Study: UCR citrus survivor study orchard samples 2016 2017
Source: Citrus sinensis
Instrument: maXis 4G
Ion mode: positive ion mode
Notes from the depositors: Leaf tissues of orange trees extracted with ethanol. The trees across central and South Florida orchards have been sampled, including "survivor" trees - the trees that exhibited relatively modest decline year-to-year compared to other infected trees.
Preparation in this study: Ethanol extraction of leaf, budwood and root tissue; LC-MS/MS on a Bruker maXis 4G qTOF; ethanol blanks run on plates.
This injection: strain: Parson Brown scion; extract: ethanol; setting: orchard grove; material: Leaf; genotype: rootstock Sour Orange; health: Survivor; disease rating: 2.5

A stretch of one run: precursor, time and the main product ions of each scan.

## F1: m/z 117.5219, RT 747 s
ions <- data.frame(MZ = c(76.931, 104.934),
  rel_int = c(100.0, 70.0))

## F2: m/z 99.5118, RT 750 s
ions <- data.frame(MZ = c(82.066, 88.004, 88.503, 94.828, 97.008, 99.512),
  rel_int = c(20.4, 8.7, 18.2, 14.9, 100.0, 48.4))

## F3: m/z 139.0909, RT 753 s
ions <- data.frame(MZ = c(77.946, 80.948, 98.068, 110.074, 116.970, 123.053, 126.969),
  rel_int = c(37.0, 22.2, 38.3, 38.3, 100.0, 22.2, 16.0))

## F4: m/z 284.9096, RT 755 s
ions <- data.frame(MZ = c(99.073, 206.085, 210.885, 215.880, 229.896, 235.889, 238.876, 243.883, 245.883, 248.900, 251.913, 256.886, 261.893, 262.903, 263.891, 279.905, 280.905, 281.901),
  rel_int = c(18.2, 15.1, 20.0, 16.0, 18.2, 21.8, 18.2, 39.1, 18.7, 16.0, 33.8, 27.1, 79.5, 21.8, 48.4, 100.0, 16.9, 24.9))

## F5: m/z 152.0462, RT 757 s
ions <- data.frame(MZ = c(74.906, 109.075, 110.073, 111.054, 123.083, 125.075, 134.070, 135.066, 136.097, 152.046),
  rel_int = c(19.6, 18.7, 32.7, 26.2, 23.4, 26.2, 34.6, 33.7, 22.4, 100.0))

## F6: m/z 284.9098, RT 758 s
ions <- data.frame(MZ = c(115.969, 182.888, 184.075, 192.870, 199.892, 210.880, 220.875, 233.903, 243.878, 251.887, 251.912, 256.890, 261.893, 262.895, 269.921, 279.906, 281.904, 283.284),
  rel_int = c(20.5, 13.2, 12.3, 20.9, 18.2, 18.6, 16.8, 17.7, 17.3, 23.2, 18.6, 19.1, 100.0, 14.6, 12.3, 24.5, 21.8, 24.1))

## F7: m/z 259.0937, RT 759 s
ions <- data.frame(MZ = c(81.070, 130.064, 161.009, 184.886, 189.059, 197.191, 202.060, 203.056, 211.879, 212.883, 216.135, 218.874, 229.046, 244.079, 252.908, 253.907, 256.886, 259.093),
  rel_int = c(9.7, 15.7, 7.3, 7.3, 14.9, 7.3, 8.9, 8.1, 7.3, 8.1, 10.1, 7.7, 13.3, 8.1, 9.3, 14.9, 8.5, 100.0))

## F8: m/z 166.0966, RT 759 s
ions <- data.frame(MZ = c(80.947, 108.079, 112.087, 117.055, 120.040, 120.965, 124.084, 125.077, 126.066, 138.099, 143.959, 148.083),
  rel_int = c(15.6, 20.0, 16.5, 17.4, 16.5, 9.6, 100.0, 43.5, 17.4, 17.4, 11.3, 26.1))

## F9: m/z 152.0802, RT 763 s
ions <- data.frame(MZ = c(82.943, 83.060, 105.037, 106.859, 112.076, 117.975, 133.074),
  rel_int = c(79.3, 100.0, 75.9, 58.6, 65.5, 79.3, 93.1))

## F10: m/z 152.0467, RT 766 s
ions <- data.frame(MZ = c(82.945, 97.073, 109.076, 122.085, 134.077, 135.086, 136.099, 152.047),
  rel_int = c(19.6, 19.6, 33.6, 15.8, 16.5, 11.4, 11.4, 100.0))

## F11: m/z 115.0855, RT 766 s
ions <- data.frame(MZ = c(74.936, 91.002, 92.946, 115.084),
  rel_int = c(100.0, 37.2, 57.0, 69.8))

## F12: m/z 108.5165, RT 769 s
ions <- data.frame(MZ = c(97.008, 103.016),
  rel_int = c(83.3, 100.0))

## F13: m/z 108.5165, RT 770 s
ions <- data.frame(MZ = c(97.010, 106.013, 107.005),
  rel_int = c(85.0, 100.0, 77.5))

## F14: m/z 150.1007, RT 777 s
ions <- data.frame(MZ = c(110.052, 110.085, 124.075, 139.981, 150.100),
  rel_int = c(7.9, 9.3, 6.4, 7.1, 100.0))

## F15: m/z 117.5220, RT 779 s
ions <- data.frame(MZ = c(94.942, 115.971),
  rel_int = c(57.6, 100.0))

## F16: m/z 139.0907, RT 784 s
ions <- data.frame(MZ = c(98.071, 107.073, 110.069, 112.092, 116.971, 119.956, 126.967, 135.985, 139.087),
  rel_int = c(14.7, 10.5, 22.6, 12.6, 80.0, 11.6, 26.9, 19.5, 100.0))

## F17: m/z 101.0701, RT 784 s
ions <- data.frame(MZ = c(98.005, 101.070),
  rel_int = c(11.7, 100.0))

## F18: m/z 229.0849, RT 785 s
ions <- data.frame(MZ = c(119.962, 137.963, 147.044, 163.065, 163.961, 170.961, 175.036, 179.084, 181.952, 184.891, 185.972, 186.065, 186.943, 187.070, 197.066, 201.057, 213.105, 229.087),
  rel_int = c(8.6, 10.2, 9.4, 9.0, 12.7, 8.2, 7.8, 14.3, 12.2, 11.8, 8.6, 12.2, 10.6, 9.4, 14.3, 9.0, 7.8, 100.0))

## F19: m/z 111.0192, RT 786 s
ions <- data.frame(MZ = c(88.003, 97.009, 98.008, 100.010, 106.014, 107.008, 109.019, 111.019),
  rel_int = c(20.0, 100.0, 23.1, 13.1, 38.2, 6.6, 6.2, 12.6))

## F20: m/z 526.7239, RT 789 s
ions <- data.frame(MZ = c(129.047, 162.912, 163.908, 190.056, 190.899, 191.903, 208.919, 209.080, 270.959, 300.772, 314.868, 318.973, 358.126, 362.175, 432.746, 464.725, 478.858, 524.605),
  rel_int = c(14.7, 10.6, 8.3, 8.7, 100.0, 8.7, 20.0, 8.7, 8.7, 9.1, 8.3, 9.8, 8.3, 10.2, 11.7, 9.8, 8.7, 12.8))

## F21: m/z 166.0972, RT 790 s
ions <- data.frame(MZ = c(83.058, 84.046, 112.052, 124.087, 125.079, 126.088, 137.964, 143.027, 144.001, 148.088, 150.087, 166.099),
  rel_int = c(22.9, 12.0, 24.5, 71.3, 22.4, 12.5, 9.9, 13.0, 18.2, 41.6, 12.5, 100.0))

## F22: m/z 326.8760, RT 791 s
ions <- data.frame(MZ = c(119.961, 158.964, 184.886, 216.896, 228.882, 232.867, 233.901, 239.074, 243.883, 251.894, 261.894, 263.886, 279.906, 282.821, 284.907, 286.118, 297.113, 302.925),
  rel_int = c(17.0, 37.6, 15.6, 15.6, 11.5, 11.5, 11.5, 13.3, 20.2, 21.1, 100.0, 19.3, 60.5, 11.5, 18.8, 16.5, 12.8, 14.7))

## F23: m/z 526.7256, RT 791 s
ions <- data.frame(MZ = c(125.076, 140.069, 162.906, 190.901, 208.917, 241.026, 245.986, 272.078, 308.840, 313.266, 320.862, 337.083, 353.801, 385.736, 388.873, 458.958, 504.660, 524.313),
  rel_int = c(7.0, 14.3, 9.3, 100.0, 19.3, 8.0, 7.3, 6.7, 8.7, 9.0, 8.0, 8.0, 8.0, 9.3, 8.0, 10.0, 8.3, 9.3))

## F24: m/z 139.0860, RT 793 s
ions <- data.frame(MZ = c(80.950, 82.068, 82.948, 110.076, 116.968, 118.972, 122.039, 126.962),
  rel_int = c(88.4, 100.0, 60.5, 67.4, 46.5, 44.2, 51.2, 60.5))

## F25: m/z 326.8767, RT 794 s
ions <- data.frame(MZ = c(90.974, 118.971, 127.098, 158.963, 162.074, 192.870, 215.884, 233.902, 238.877, 239.082, 243.879, 251.906, 261.891, 262.825, 262.892, 263.896, 279.907, 285.108),
  rel_int = c(15.2, 11.2, 9.8, 34.8, 9.4, 14.5, 14.1, 27.9, 27.5, 12.3, 17.4, 19.2, 100.0, 9.4, 21.4, 15.9, 29.3, 17.4))

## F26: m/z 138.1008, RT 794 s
ions <- data.frame(MZ = c(93.114, 119.047, 122.082, 125.962, 134.981, 138.102),
  rel_int = c(16.2, 7.5, 7.5, 11.7, 6.0, 100.0))

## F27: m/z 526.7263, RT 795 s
ions <- data.frame(MZ = c(162.912, 190.166, 190.903, 191.077, 191.902, 192.898, 208.912, 241.073, 264.264, 275.880, 310.834, 341.840, 360.023, 434.729, 486.666, 506.087, 523.607, 524.627),
  rel_int = c(10.2, 11.1, 100.0, 11.6, 20.8, 10.2, 38.0, 10.2, 14.8, 12.0, 13.0, 13.9, 10.7, 18.5, 15.3, 11.1, 18.5, 17.6))

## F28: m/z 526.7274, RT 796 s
ions <- data.frame(MZ = c(190.900, 191.016, 191.902, 192.886, 201.124, 208.904, 231.922, 247.053, 250.238, 284.821, 293.111, 308.817, 323.973, 369.129, 450.268, 478.653, 523.582, 524.339),
  rel_int = c(100.0, 6.1, 18.2, 5.9, 5.5, 12.5, 5.5, 4.8, 7.5, 6.6, 8.2, 5.0, 4.8, 5.5, 10.2, 7.3, 5.2, 5.2))

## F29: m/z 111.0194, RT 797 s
ions <- data.frame(MZ = c(88.004, 89.000, 96.908, 97.009, 98.005, 99.007, 99.940, 100.013, 100.893, 101.007, 101.948, 102.956, 106.014, 107.014, 109.018),
  rel_int = c(41.8, 4.2, 5.5, 98.2, 24.9, 4.2, 6.1, 11.5, 5.7, 9.1, 4.0, 6.3, 100.0, 13.1, 46.1))

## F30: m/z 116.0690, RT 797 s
ions <- data.frame(MZ = c(74.921, 74.938, 92.927, 102.944, 116.070),
  rel_int = c(3.8, 15.7, 6.1, 4.3, 100.0))
